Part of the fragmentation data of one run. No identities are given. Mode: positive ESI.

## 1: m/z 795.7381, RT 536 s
[187.830:2], [226.180:2]
[242.283:100], [282.804:2]
[344.184:2], [397.655:2]
[413.926:2], [431.195:2]
[442.656:2], [475.976:2]
[481.376:2], [500.308:2]
[723.457:7], [741.519:2]

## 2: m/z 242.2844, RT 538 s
[241.086:1], [242.016:4]
[242.072:7], [242.095:19]
[242.106:13], [242.152:3]
[242.284:100]

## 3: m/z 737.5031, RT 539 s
[737.500:100]

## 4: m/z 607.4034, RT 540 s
[606.382:3], [607.401:100]

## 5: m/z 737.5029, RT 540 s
[737.500:100]

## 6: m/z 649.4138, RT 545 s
[649.412:100], [649.545:3]

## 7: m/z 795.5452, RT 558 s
[795.542:100]

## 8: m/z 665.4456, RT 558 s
[665.443:100]

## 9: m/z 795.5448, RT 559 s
[795.542:100], [795.671:3]
[795.724:3]

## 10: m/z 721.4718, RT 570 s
[65.017:2], [82.026:2]
[89.902:2], [166.020:2]
[229.854:2], [273.810:2]
[291.359:2], [322.014:2]
[370.178:2], [433.270:2]
[450.025:3], [507.851:2]
[721.468:100]

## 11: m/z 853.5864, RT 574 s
[853.583:100], [853.787:3]

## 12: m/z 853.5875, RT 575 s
[853.583:100], [853.720:4]
[853.787:4]

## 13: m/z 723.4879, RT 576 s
[723.484:100], [723.643:3]

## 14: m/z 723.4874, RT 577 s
[722.438:19], [723.484:100]

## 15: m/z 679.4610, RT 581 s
[678.409:87], [678.554:3]
[679.441:100], [679.603:4]

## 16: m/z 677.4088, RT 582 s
[677.405:100]

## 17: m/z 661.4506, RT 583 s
[661.447:100]

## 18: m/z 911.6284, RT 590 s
[911.624:100], [911.778:3]
[911.849:3]

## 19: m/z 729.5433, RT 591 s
[727.457:100]

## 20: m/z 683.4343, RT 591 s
[683.431:100]

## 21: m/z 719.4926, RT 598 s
[677.424:1], [719.489:100]

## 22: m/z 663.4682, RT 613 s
[663.464:100], [663.558:3]

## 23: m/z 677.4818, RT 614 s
[677.479:100]

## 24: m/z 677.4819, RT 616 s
[677.479:100]

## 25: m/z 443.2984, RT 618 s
[443.295:54], [443.343:100]

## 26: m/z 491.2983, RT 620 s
[365.156:1], [491.296:100]

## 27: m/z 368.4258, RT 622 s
[368.425:100]

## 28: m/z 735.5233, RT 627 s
[735.520:100]

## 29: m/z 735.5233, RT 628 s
[735.520:100]

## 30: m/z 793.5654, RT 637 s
[793.561:100]

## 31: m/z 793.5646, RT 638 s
[793.560:100]

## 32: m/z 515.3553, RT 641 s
[515.354:100]

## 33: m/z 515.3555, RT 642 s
[515.353:100]

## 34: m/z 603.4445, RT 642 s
[603.443:100]

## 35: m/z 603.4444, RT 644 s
[603.442:100]

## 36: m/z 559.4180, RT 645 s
[559.416:100]

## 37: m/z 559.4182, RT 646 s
[559.416:100]

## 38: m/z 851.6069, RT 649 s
[851.603:100], [851.806:3]

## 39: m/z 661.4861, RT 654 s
[661.483:100]

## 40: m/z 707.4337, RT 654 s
[311.293:1], [474.373:1]
[675.398:1], [676.396:1]
[689.410:1], [707.428:100]

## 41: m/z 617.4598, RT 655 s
[617.457:100], [617.583:3]

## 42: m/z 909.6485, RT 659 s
[909.644:100], [909.797:3]
[909.870:3]

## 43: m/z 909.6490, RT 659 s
[909.644:100], [909.796:5]
[909.869:4]

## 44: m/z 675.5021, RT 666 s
[675.499:100]

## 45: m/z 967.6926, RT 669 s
[967.686:100], [967.853:5]
[967.932:4]

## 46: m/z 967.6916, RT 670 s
[81.922:1], [97.993:1]
[253.176:1], [274.153:1]
[389.001:1], [432.397:1]
[465.219:1], [557.395:1]
[558.395:1], [651.602:1]
[868.006:1], [885.617:1]
[888.687:1], [967.686:100]

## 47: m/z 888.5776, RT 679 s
[477.227:25], [478.230:10]
[537.248:18], [538.251:7]
[549.248:13], [550.253:7]
[551.263:35], [552.267:13]
[578.250:5], [581.237:9]
[609.269:10], [610.276:100]
[611.280:42], [612.282:8]

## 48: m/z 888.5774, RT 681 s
[86.885:85], [88.968:88]
[98.954:98], [131.072:83]
[182.039:88], [202.000:95]
[307.134:88], [316.267:91]
[369.787:90], [405.497:96]
[420.278:87], [532.194:100]
[723.906:98], [863.006:95]

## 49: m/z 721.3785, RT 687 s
[309.279:1], [311.295:1]
[367.356:1], [601.426:2]
[602.430:1], [721.372:100]

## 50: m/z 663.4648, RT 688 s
[663.463:100]

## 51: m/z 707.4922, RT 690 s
[474.372:1], [707.489:100]

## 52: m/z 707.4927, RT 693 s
[474.374:1], [707.489:100]

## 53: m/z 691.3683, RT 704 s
[309.277:2], [311.293:1]
[337.310:1], [339.325:1]
[571.414:3], [572.419:1]
[691.365:100]

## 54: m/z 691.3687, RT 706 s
[309.278:4], [311.295:1]
[337.310:1], [339.325:1]
[571.417:3], [572.416:1]
[691.366:100]

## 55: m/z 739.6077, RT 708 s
[311.294:1], [739.604:100]

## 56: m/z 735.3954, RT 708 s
[200.999:8], [236.148:41]
[311.295:12], [454.346:21]
[456.367:16], [472.362:48]
[474.378:60], [480.360:10]
[482.380:15], [494.101:8]
[498.377:29], [500.393:100]
[615.436:19], [685.827:8]

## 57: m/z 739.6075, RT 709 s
[311.293:1], [739.604:100]

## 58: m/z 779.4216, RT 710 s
[184.073:1], [250.253:1]
[252.268:1], [264.268:6]
[659.468:3], [660.467:1]
[772.320:1], [779.417:100]

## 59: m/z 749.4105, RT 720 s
[121.041:1], [130.025:1]
[195.878:1], [202.905:1]
[215.020:1], [302.370:1]
[338.171:1], [385.174:1]
[629.456:2], [630.453:1]
[638.703:1], [713.005:1]
[735.502:1], [749.406:100]

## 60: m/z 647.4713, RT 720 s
[264.267:1], [647.468:100]

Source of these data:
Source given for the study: environmental samples
Acquired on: LTQ Orbitrap Elite
Preparation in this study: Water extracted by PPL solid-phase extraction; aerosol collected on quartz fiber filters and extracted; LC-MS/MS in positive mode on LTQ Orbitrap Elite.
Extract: PPL solid-phase extraction
Latitude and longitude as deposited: 32.55 N, 117.08 W
Setting: river water (Tijuana River)
Site: Tijuana River
Material: seawater or river water
Method: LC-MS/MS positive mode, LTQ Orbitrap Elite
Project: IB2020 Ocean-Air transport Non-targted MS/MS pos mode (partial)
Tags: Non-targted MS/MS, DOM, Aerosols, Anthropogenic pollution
